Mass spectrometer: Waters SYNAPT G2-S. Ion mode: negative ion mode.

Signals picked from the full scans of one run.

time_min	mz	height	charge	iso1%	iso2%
17.31	254.9252	7.1e2	-	-	-
17.32	290.9479	3.6e2	-	-	-
17.34	178.9490	3.2e2	-	-	-
17.34	195.9046	3.2e2	-	-	-
17.35	244.8855	3.3e2	-	-	-
17.35	154.9595	4.0e2	-	-	-
17.35	340.8341	3.8e2	-	-	-
17.36	260.9147	3.2e2	-	-	-
17.36	534.8399	8.8e2	-	-	-
17.36	184.8765	4.7e2	-	-	-
17.36	528.8248	3.8e2	-	-	-
17.37	157.0118	4.3e2	-	-	-
17.38	450.8825	3.9e2	-	-	-
17.38	238.9311	3.2e2	-	-	-
17.38	472.8324	3.2e2	-	-	-
17.38	582.8757	4.3e2	-	-	-
17.38	242.8730	4.0e2	-	-	-
17.38	218.9815	3.9e2	-	-	-
17.38	340.8307	3.3e2	-	-	-
17.39	514.8914	4.5e2	-	-	-
17.39	322.9129	3.9e2	-	-	-
17.39	544.7925	3.2e2	-	-	-
17.40	161.8938	3.7e2	-	-	-
17.41	134.9882	3.2e2	-	-	-
17.42	460.8363	5.2e2	-	-	-
17.42	582.8783	3.9e2	-	-	-
17.42	332.8800	3.4e2	-	-	-
17.42	426.9206	3.3e2	-	-	-
17.43	195.9050	3.7e2	-	-	-
17.44	392.8491	3.6e2	-	-	-
17.45	240.8703	6.9e2	-	-	-
17.45	296.6168	3.7e2	-	-	-
17.45	396.8883	4.8e2	-	-	-
17.46	324.8626	3.4e2	-	-	-
17.46	224.9123	4.2e2	-	-	-
17.46	297.8998	3.2e2	-	-	-
17.47	352.9176	3.3e2	-	-	-
17.48	284.9315	3.6e2	-	-	-
17.48	158.9787	3.2e2	-	-	-
17.48	192.9286	3.4e2	-	-	-
17.49	157.0117	3.6e2	-	-	-
17.49	152.9795	3.5e2	-	-	-
17.49	462.8757	4.0e2	-	-	-
17.49	102.9570	3.1e2	-	-	-
17.50	408.8214	3.9e2	-	-	-
17.50	292.9851	3.7e2	-	-	-
17.50	159.8940	6.4e2	-	-	-
17.51	328.9034	5.0e2	-	-	-
17.54	272.8821	4.6e2	-	-	-
17.55	254.9254	6.8e2	-	-	-
17.55	238.9281	3.3e2	-	-	-
17.55	426.9229	3.3e2	-	-	-
17.55	206.9724	4.0e2	-	-	-
17.56	218.9823	4.8e2	-	-	-
17.56	376.8837	3.6e2	-	-	-
17.56	234.9331	3.3e2	-	-	-
17.56	332.8694	3.2e2	-	-	-
17.56	262.8555	3.5e2	-	-	-
17.57	514.8916	4.4e2	-	-	-
17.57	132.8685	4.1e2	-	-	-
17.57	304.9096	3.3e2	-	-	-
17.57	289.8818	3.2e2	-	-	-
17.57	256.9555	4.2e2	-	-	-
17.57	397.8578	3.7e2	-	-	-
17.58	239.8709	4.1e2	-	-	-
17.58	444.8729	3.5e2	-	-	-
17.59	368.8930	3.8e2	-	-	-
17.59	426.9211	3.6e2	-	-	-
17.59	456.8591	3.7e2	-	-	-
17.59	156.9559	3.9e2	-	-	-
17.61	602.8292	4.3e2	-	-	-
17.62	322.9146	3.6e2	-	-	-
17.63	182.9550	4.4e2	-	-	-
17.64	237.8706	4.6e2	-	-	-
17.64	582.8798	3.6e2	-	-	-
17.65	340.8344	4.4e2	-	-	-
17.65	195.9123	3.2e2	-	-	-
17.65	368.8911	4.2e2	-	-	-
17.66	284.9317	3.5e2	-	-	-
17.66	598.8508	4.6e2	-	-	-
17.66	238.9313	4.0e2	-	-	-
17.66	206.9725	4.1e2	-	-	-
17.66	242.8725	3.8e2	-	-	-
17.66	322.9112	3.5e2	-	-	-
17.67	430.8392	4.0e2	-	-	-
17.67	324.9230	3.7e2	-	-	-
17.68	588.8941	5.9e2	-	-	-
17.68	530.8648	3.7e2	-	-	-
17.69	462.8746	3.6e2	-	-	-
17.69	175.9596	3.3e2	-	-	-
17.70	182.9539	5.0e2	-	-	-
17.70	339.8675	3.2e2	-	-	-
17.70	656.8799	3.2e2	-	-	-
17.72	116.9288	4.4e2	-	-	-
17.72	392.8498	3.7e2	-	-	-
17.72	290.9517	3.6e2	-	-	-
17.72	156.9557	4.6e2	-	-	-
17.72	397.8579	4.5e2	-	-	-
17.72	186.9377	5.5e2	-	-	-
17.72	234.9330	3.3e2	-	-	-
